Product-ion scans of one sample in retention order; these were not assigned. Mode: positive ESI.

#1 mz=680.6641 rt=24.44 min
mz: 662.672, i: 999 / mz: 663.602, i: 183 / mz: 622.630, i: 98 / mz: 624.404, i: 87 / mz: 644.746, i: 46 / mz: 294.264, i: 29 / mz: 645.605, i: 26 / mz: 604.551, i: 25 / mz: 312.241, i: 21

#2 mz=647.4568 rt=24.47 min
mz: 647.459, i: 999 / mz: 441.292, i: 137 / mz: 347.177, i: 51 / mz: 442.295, i: 35 / mz: 591.397, i: 34 / mz: 385.230, i: 17 / mz: 592.400, i: 14 / mz: 403.240, i: 13 / mz: 147.117, i: 10 / mz: 189.164, i: 9 / mz: 291.115, i: 8 / mz: 348.181, i: 7

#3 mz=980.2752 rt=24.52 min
mz: 281.051, i: 999 / mz: 221.084, i: 852 / mz: 341.017, i: 851 / mz: 355.070, i: 574 / mz: 149.045, i: 521 / mz: 299.062, i: 410 / mz: 225.043, i: 338 / mz: 342.018, i: 330 / mz: 147.066, i: 328 / mz: 359.028, i: 326 / mz: 415.036, i: 287 / mz: 207.032, i: 271 / mz: 282.051, i: 270 / mz: 285.010, i: 226 / mz: 356.070, i: 216 / mz: 266.999, i: 211 / mz: 239.095, i: 156 / mz: 400.984, i: 150 / mz: 222.085, i: 142 / mz: 429.088, i: 131 / mz: 416.037, i: 131 / mz: 360.029, i: 129 / mz: 326.966, i: 128 / mz: 344.977, i: 105 / mz: 300.061, i: 97 / mz: 430.087, i: 68 / mz: 267.999, i: 51 / mz: 226.043, i: 51 / mz: 150.044, i: 48 / mz: 209.012, i: 48 / mz: 286.010, i: 45 / mz: 401.985, i: 45 / mz: 167.056, i: 45 / mz: 208.033, i: 42 / mz: 475.002, i: 39 / mz: 327.965, i: 39

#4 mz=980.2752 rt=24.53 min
mz: 281.051, i: 999 / mz: 341.018, i: 960 / mz: 221.084, i: 818 / mz: 355.070, i: 731 / mz: 149.045, i: 463 / mz: 359.028, i: 400 / mz: 299.062, i: 379 / mz: 415.037, i: 378 / mz: 225.043, i: 327 / mz: 147.066, i: 303 / mz: 207.032, i: 247 / mz: 429.088, i: 203 / mz: 285.010, i: 190 / mz: 266.999, i: 183 / mz: 400.985, i: 169 / mz: 239.095, i: 150 / mz: 326.966, i: 134 / mz: 344.976, i: 97 / mz: 475.003, i: 71 / mz: 295.103, i: 56 / mz: 324.986, i: 49 / mz: 209.011, i: 37 / mz: 167.055, i: 34 / mz: 418.996, i: 34 / mz: 460.951, i: 29 / mz: 489.055, i: 21 / mz: 503.106, i: 21

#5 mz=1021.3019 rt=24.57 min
mz: 936.655, i: 999 / mz: 852.710, i: 737 / mz: 851.672, i: 629 / mz: 878.619, i: 511 / mz: 962.592, i: 496 / mz: 937.713, i: 481 / mz: 963.500, i: 475 / mz: 964.511, i: 451 / mz: 902.700, i: 364 / mz: 961.527, i: 320 / mz: 310.337, i: 304 / mz: 903.677, i: 293 / mz: 1004.875, i: 288 / mz: 1003.668, i: 252 / mz: 986.766, i: 226 / mz: 985.959, i: 219 / mz: 945.622, i: 212 / mz: 717.640, i: 211 / mz: 1005.624, i: 188 / mz: 602.559, i: 185 / mz: 664.575, i: 170 / mz: 879.717, i: 164 / mz: 838.736, i: 147 / mz: 948.807, i: 136 / mz: 905.547, i: 132 / mz: 920.641, i: 122 / mz: 743.327, i: 120 / mz: 663.615, i: 117 / mz: 959.732, i: 115 / mz: 880.649, i: 109 / mz: 837.753, i: 107 / mz: 311.293, i: 103 / mz: 987.668, i: 98 / mz: 980.883, i: 93 / mz: 1014.125, i: 87 / mz: 947.585, i: 86

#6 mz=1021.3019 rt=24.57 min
mz: 184.073, i: 999 / mz: 146.981, i: 158 / mz: 655.619, i: 138 / mz: 843.617, i: 135 / mz: 670.818, i: 110 / mz: 841.651, i: 110 / mz: 128.134, i: 104 / mz: 176.790, i: 101 / mz: 879.652, i: 96 / mz: 339.892, i: 92 / mz: 775.357, i: 92 / mz: 218.244, i: 91 / mz: 334.229, i: 90 / mz: 546.243, i: 90 / mz: 333.296, i: 85 / mz: 964.272, i: 84 / mz: 269.706, i: 78

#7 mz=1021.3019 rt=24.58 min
mz: 902.650, i: 999 / mz: 962.617, i: 766 / mz: 936.616, i: 661 / mz: 903.654, i: 494 / mz: 961.551, i: 476 / mz: 960.544, i: 462 / mz: 1019.785, i: 442 / mz: 935.694, i: 380 / mz: 1002.792, i: 366 / mz: 851.741, i: 365 / mz: 878.798, i: 346 / mz: 310.370, i: 326 / mz: 838.700, i: 321 / mz: 663.698, i: 319 / mz: 904.629, i: 294 / mz: 1003.646, i: 277 / mz: 963.626, i: 243 / mz: 716.686, i: 231 / mz: 984.494, i: 200 / mz: 308.226, i: 167 / mz: 944.826, i: 150 / mz: 905.638, i: 149 / mz: 985.547, i: 133 / mz: 837.740, i: 130 / mz: 839.738, i: 126 / mz: 791.662, i: 111 / mz: 938.526, i: 107 / mz: 944.161, i: 105 / mz: 945.757, i: 85 / mz: 1004.729, i: 83 / mz: 613.651, i: 79 / mz: 879.844, i: 76 / mz: 975.628, i: 71 / mz: 725.530, i: 69 / mz: 910.645, i: 68 / mz: 764.964, i: 68

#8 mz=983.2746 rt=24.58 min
mz: 281.051, i: 999 / mz: 221.084, i: 989 / mz: 341.018, i: 706 / mz: 149.045, i: 692 / mz: 355.070, i: 547 / mz: 282.052, i: 485 / mz: 147.065, i: 477 / mz: 343.015, i: 467 / mz: 342.018, i: 463 / mz: 283.048, i: 443 / mz: 357.068, i: 369 / mz: 222.085, i: 361 / mz: 356.070, i: 359 / mz: 225.043, i: 354 / mz: 299.061, i: 348 / mz: 207.032, i: 303 / mz: 359.027, i: 291 / mz: 415.037, i: 229 / mz: 360.029, i: 215 / mz: 417.035, i: 202 / mz: 416.037, i: 201 / mz: 361.025, i: 198 / mz: 266.999, i: 194 / mz: 285.010, i: 171 / mz: 301.059, i: 167 / mz: 300.061, i: 164 / mz: 223.080, i: 142 / mz: 239.096, i: 127 / mz: 326.964, i: 120 / mz: 344.016, i: 111 / mz: 151.041, i: 111 / mz: 429.087, i: 109 / mz: 226.044, i: 105 / mz: 358.069, i: 105 / mz: 430.088, i: 104 / mz: 286.007, i: 99

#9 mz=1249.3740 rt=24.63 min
mz: 237.079, i: 999 / mz: 238.080, i: 185 / mz: 239.075, i: 119 / mz: 207.069, i: 83 / mz: 223.063, i: 65 / mz: 311.098, i: 54 / mz: 163.060, i: 53 / mz: 281.052, i: 36 / mz: 207.032, i: 32 / mz: 149.045, i: 32 / mz: 224.067, i: 23

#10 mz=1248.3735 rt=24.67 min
mz: 1199.242, i: 999 / mz: 1198.331, i: 166 / mz: 977.150, i: 102 / mz: 903.211, i: 40 / mz: 681.085, i: 22

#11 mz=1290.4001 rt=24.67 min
mz: 1236.811, i: 999 / mz: 1206.853, i: 675 / mz: 1240.615, i: 659 / mz: 1288.775, i: 575 / mz: 1173.203, i: 443 / mz: 1237.938, i: 383 / mz: 1187.065, i: 322 / mz: 792.308, i: 265 / mz: 920.832, i: 221 / mz: 1129.446, i: 192 / mz: 742.470, i: 179 / mz: 1273.048, i: 123

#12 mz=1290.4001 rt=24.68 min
mz: 1229.893, i: 999 / mz: 1288.547, i: 663 / mz: 1158.567, i: 548 / mz: 1272.597, i: 536 / mz: 1283.734, i: 534 / mz: 1224.896, i: 467 / mz: 523.573, i: 466 / mz: 958.931, i: 451 / mz: 1005.364, i: 435 / mz: 1245.864, i: 386 / mz: 1051.510, i: 358 / mz: 1241.580, i: 286 / mz: 930.100, i: 244 / mz: 394.346, i: 238 / mz: 1203.192, i: 233 / mz: 1211.513, i: 166 / mz: 1246.985, i: 122

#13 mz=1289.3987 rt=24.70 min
mz: 1271.747, i: 999 / mz: 1237.028, i: 883 / mz: 1192.135, i: 764 / mz: 1242.936, i: 642 / mz: 1270.532, i: 607 / mz: 1250.172, i: 580 / mz: 1245.692, i: 494 / mz: 1211.918, i: 481 / mz: 1004.543, i: 457 / mz: 686.531, i: 417 / mz: 920.443, i: 371 / mz: 991.099, i: 340 / mz: 1253.607, i: 316 / mz: 1073.625, i: 315 / mz: 1228.979, i: 311 / mz: 1150.967, i: 304 / mz: 1193.777, i: 302 / mz: 1181.012, i: 291 / mz: 1142.960, i: 290 / mz: 814.785, i: 262 / mz: 1034.891, i: 262 / mz: 606.433, i: 259 / mz: 1204.673, i: 233 / mz: 1152.880, i: 230 / mz: 1286.683, i: 229 / mz: 1230.999, i: 224 / mz: 678.727, i: 194 / mz: 311.256, i: 190 / mz: 535.083, i: 175 / mz: 608.595, i: 172 / mz: 969.624, i: 170 / mz: 838.856, i: 160 / mz: 1237.932, i: 156 / mz: 1156.512, i: 153 / mz: 1116.615, i: 152 / mz: 1273.971, i: 152

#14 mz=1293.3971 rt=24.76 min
mz: 1039.781, i: 999 / mz: 1235.004, i: 951 / mz: 1041.941, i: 941 / mz: 1274.863, i: 665 / mz: 1214.724, i: 616 / mz: 1238.955, i: 537 / mz: 1174.776, i: 394 / mz: 1263.704, i: 339 / mz: 1238.308, i: 319 / mz: 1169.773, i: 313 / mz: 1218.905, i: 312 / mz: 1243.533, i: 306 / mz: 1256.737, i: 287 / mz: 1205.167, i: 270 / mz: 874.461, i: 258 / mz: 1275.850, i: 255 / mz: 1099.883, i: 246 / mz: 967.831, i: 228 / mz: 1208.670, i: 195 / mz: 1176.103, i: 193 / mz: 1250.275, i: 187 / mz: 898.797, i: 184 / mz: 1083.853, i: 181 / mz: 1149.218, i: 178 / mz: 1068.181, i: 169 / mz: 1134.970, i: 167 / mz: 1141.810, i: 166 / mz: 979.624, i: 165 / mz: 887.458, i: 162 / mz: 1117.211, i: 160 / mz: 1110.032, i: 159 / mz: 1232.772, i: 155 / mz: 941.733, i: 146 / mz: 1040.403, i: 140 / mz: 1277.764, i: 136 / mz: 1262.281, i: 135

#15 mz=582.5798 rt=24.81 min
mz: 582.577, i: 999 / mz: 298.310, i: 364 / mz: 311.327, i: 314 / mz: 299.110, i: 14 / mz: 312.125, i: 12 / mz: 339.335, i: 10 / mz: 316.355, i: 8 / mz: 270.307, i: 8 / mz: 272.326, i: 7

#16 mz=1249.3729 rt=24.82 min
mz: 1201.410, i: 999 / mz: 1200.772, i: 658 / mz: 979.324, i: 96 / mz: 1217.198, i: 71 / mz: 978.519, i: 50 / mz: 1231.933, i: 48 / mz: 1232.894, i: 37 / mz: 1214.332, i: 35 / mz: 1187.482, i: 33 / mz: 1199.257, i: 31 / mz: 609.115, i: 26 / mz: 905.357, i: 26 / mz: 607.213, i: 24 / mz: 1190.786, i: 22

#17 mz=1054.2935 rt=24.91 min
mz: 355.069, i: 999 / mz: 281.051, i: 914 / mz: 221.084, i: 838 / mz: 341.017, i: 741 / mz: 149.045, i: 378 / mz: 299.061, i: 328 / mz: 415.036, i: 293 / mz: 225.043, i: 289 / mz: 147.066, i: 288 / mz: 266.999, i: 279 / mz: 359.028, i: 264 / mz: 207.032, i: 218 / mz: 239.096, i: 167 / mz: 400.986, i: 164 / mz: 326.966, i: 149 / mz: 285.008, i: 133 / mz: 429.093, i: 109 / mz: 551.789, i: 79 / mz: 324.985, i: 78 / mz: 1007.228, i: 77 / mz: 206.912, i: 73 / mz: 876.534, i: 69 / mz: 284.950, i: 68 / mz: 444.306, i: 68 / mz: 477.703, i: 63 / mz: 609.252, i: 62 / mz: 279.182, i: 62 / mz: 269.952, i: 59 / mz: 385.899, i: 59 / mz: 261.978, i: 54

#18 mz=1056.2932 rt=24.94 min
mz: 355.039, i: 999 / mz: 357.042, i: 483 / mz: 356.045, i: 425 / mz: 281.027, i: 422 / mz: 429.046, i: 411 / mz: 503.066, i: 293 / mz: 431.039, i: 288 / mz: 505.081, i: 235 / mz: 504.083, i: 204 / mz: 430.102, i: 199 / mz: 1039.093, i: 192 / mz: 341.023, i: 191 / mz: 267.048, i: 186 / mz: 282.075, i: 154 / mz: 282.997, i: 122 / mz: 299.083, i: 111 / mz: 415.041, i: 87 / mz: 341.975, i: 68 / mz: 269.019, i: 68 / mz: 327.032, i: 66 / mz: 284.914, i: 65 / mz: 325.051, i: 61 / mz: 343.044, i: 59 / mz: 1037.949, i: 55 / mz: 267.933, i: 55 / mz: 1022.890, i: 48 / mz: 579.142, i: 46 / mz: 417.064, i: 44 / mz: 251.085, i: 43 / mz: 221.076, i: 42 / mz: 264.955, i: 39 / mz: 578.186, i: 39 / mz: 359.055, i: 36 / mz: 416.019, i: 35 / mz: 326.120, i: 33 / mz: 577.172, i: 33

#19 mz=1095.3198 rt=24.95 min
mz: 1077.710, i: 999 / mz: 814.593, i: 370 / mz: 1078.692, i: 366 / mz: 1076.753, i: 308 / mz: 1074.869, i: 307 / mz: 1036.990, i: 292 / mz: 786.554, i: 236 / mz: 1035.906, i: 179 / mz: 1038.206, i: 148 / mz: 1053.726, i: 130 / mz: 1076.058, i: 120 / mz: 1060.527, i: 119 / mz: 977.338, i: 113 / mz: 1059.648, i: 105 / mz: 788.462, i: 103 / mz: 993.799, i: 100 / mz: 813.573, i: 86 / mz: 963.867, i: 73 / mz: 1093.103, i: 72 / mz: 1010.140, i: 71 / mz: 729.697, i: 68 / mz: 402.248, i: 62 / mz: 728.707, i: 60 / mz: 955.884, i: 59 / mz: 817.407, i: 57 / mz: 1027.676, i: 55 / mz: 1045.950, i: 54 / mz: 958.059, i: 52 / mz: 1066.797, i: 52 / mz: 934.724, i: 51 / mz: 852.891, i: 50 / mz: 1033.877, i: 47 / mz: 875.720, i: 45 / mz: 1007.969, i: 44 / mz: 403.262, i: 44 / mz: 275.098, i: 44

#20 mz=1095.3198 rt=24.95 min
mz: 660.453, i: 999 / mz: 721.210, i: 774 / mz: 555.981, i: 768 / mz: 1086.114, i: 760 / mz: 409.867, i: 757 / mz: 215.187, i: 755 / mz: 329.910, i: 741 / mz: 704.183, i: 736 / mz: 754.943, i: 727 / mz: 112.931, i: 725 / mz: 142.036, i: 699 / mz: 222.751, i: 699 / mz: 94.993, i: 694 / mz: 880.743, i: 673 / mz: 529.284, i: 642 / mz: 135.832, i: 636 / mz: 471.840, i: 620 / mz: 620.709, i: 609

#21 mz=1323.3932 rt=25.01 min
mz: 1274.253, i: 999 / mz: 1273.397, i: 277 / mz: 1052.273, i: 101 / mz: 1051.345, i: 36 / mz: 978.212, i: 30

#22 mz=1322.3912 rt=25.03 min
mz: 1273.200, i: 999 / mz: 1272.194, i: 172 / mz: 1051.122, i: 125 / mz: 977.142, i: 42 / mz: 829.187, i: 23

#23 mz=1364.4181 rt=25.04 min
mz: 1283.832, i: 999 / mz: 1305.053, i: 950 / mz: 1032.033, i: 926 / mz: 1302.614, i: 875 / mz: 1345.979, i: 853 / mz: 706.514, i: 558 / mz: 1248.956, i: 445 / mz: 1147.885, i: 440 / mz: 1320.899, i: 438 / mz: 1303.399, i: 408 / mz: 1166.299, i: 407 / mz: 732.283, i: 343 / mz: 1203.043, i: 327 / mz: 1314.792, i: 300 / mz: 821.708, i: 207 / mz: 910.768, i: 181 / mz: 1313.996, i: 177 / mz: 752.513, i: 155 / mz: 1263.487, i: 112

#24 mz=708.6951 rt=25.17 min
mz: 650.637, i: 999 / mz: 632.635, i: 769 / mz: 690.663, i: 295 / mz: 691.569, i: 140 / mz: 663.494, i: 126 / mz: 411.426, i: 111 / mz: 673.649, i: 66 / mz: 581.330, i: 57 / mz: 648.544, i: 41 / mz: 339.337, i: 40 / mz: 652.178, i: 35 / mz: 341.152, i: 35 / mz: 689.352, i: 34 / mz: 409.276, i: 33 / mz: 582.426, i: 33 / mz: 519.413, i: 27 / mz: 654.568, i: 26 / mz: 678.789, i: 24 / mz: 608.591, i: 24 / mz: 662.396, i: 23 / mz: 416.448, i: 22 / mz: 580.366, i: 22 / mz: 672.406, i: 21 / mz: 666.288, i: 21

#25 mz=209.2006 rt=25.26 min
mz: 148.999, i: 999 / mz: 191.059, i: 790 / mz: 166.977, i: 552 / mz: 139.119, i: 215 / mz: 182.186, i: 206 / mz: 153.173, i: 38

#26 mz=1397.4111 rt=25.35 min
mz: 1349.296, i: 999 / mz: 1348.415, i: 582 / mz: 1127.302, i: 105 / mz: 1347.794, i: 84 / mz: 1347.081, i: 72 / mz: 1126.252, i: 50 / mz: 1053.240, i: 35 / mz: 1125.132, i: 31 / mz: 1052.315, i: 21

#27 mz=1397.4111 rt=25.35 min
mz: 1348.382, i: 999 / mz: 1347.593, i: 518 / mz: 1346.755, i: 141 / mz: 1126.429, i: 127 / mz: 1125.429, i: 75 / mz: 1052.343, i: 40 / mz: 904.407, i: 30 / mz: 1345.626, i: 25 / mz: 903.379, i: 25 / mz: 1051.418, i: 24

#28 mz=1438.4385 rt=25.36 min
mz: 1373.700, i: 999 / mz: 1392.209, i: 731 / mz: 1377.673, i: 729 / mz: 1380.123, i: 578 / mz: 1379.323, i: 382 / mz: 1420.328, i: 301 / mz: 1378.283, i: 295 / mz: 1389.117, i: 292 / mz: 1353.067, i: 272 / mz: 1422.181, i: 235 / mz: 1323.700, i: 229 / mz: 1360.010, i: 211 / mz: 1382.861, i: 208 / mz: 1420.976, i: 192 / mz: 1350.191, i: 148 / mz: 537.541, i: 146 / mz: 1403.913, i: 142 / mz: 1202.874, i: 91 / mz: 1184.815, i: 69

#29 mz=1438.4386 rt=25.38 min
mz: 1355.721, i: 999 / mz: 1257.546, i: 879 / mz: 1068.037, i: 817 / mz: 980.592, i: 738 / mz: 1361.728, i: 660 / mz: 1349.063, i: 659 / mz: 1286.972, i: 641 / mz: 1372.000, i: 582 / mz: 1020.886, i: 573 / mz: 772.640, i: 569 / mz: 1399.471, i: 509 / mz: 1391.061, i: 407 / mz: 898.382, i: 399 / mz: 1331.058, i: 359 / mz: 1393.656, i: 359 / mz: 1352.974, i: 355 / mz: 1011.406, i: 350 / mz: 429.118, i: 315 / mz: 1319.887, i: 286 / mz: 1406.496, i: 283 / mz: 1381.441, i: 247 / mz: 1321.673, i: 245 / mz: 1375.975, i: 240 / mz: 1419.034, i: 237 / mz: 1435.897, i: 216 / mz: 1371.089, i: 205 / mz: 1420.893, i: 199 / mz: 1079.885, i: 193 / mz: 1116.956, i: 185 / mz: 993.842, i: 142 / mz: 1419.946, i: 127

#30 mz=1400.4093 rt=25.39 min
mz: 1351.332, i: 999 / mz: 1350.673, i: 674 / mz: 1349.868, i: 270 / mz: 1129.301, i: 105 / mz: 1128.356, i: 74 / mz: 1127.374, i: 41 / mz: 1348.740, i: 32 / mz: 1055.293, i: 31 / mz: 1126.576, i: 25

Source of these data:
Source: Homo sapiens
Sample: extract: modified Folch chloroform/methanol; method: LC-MS positive mode, Orbitrap Velos, CSH column; material: plasma
Data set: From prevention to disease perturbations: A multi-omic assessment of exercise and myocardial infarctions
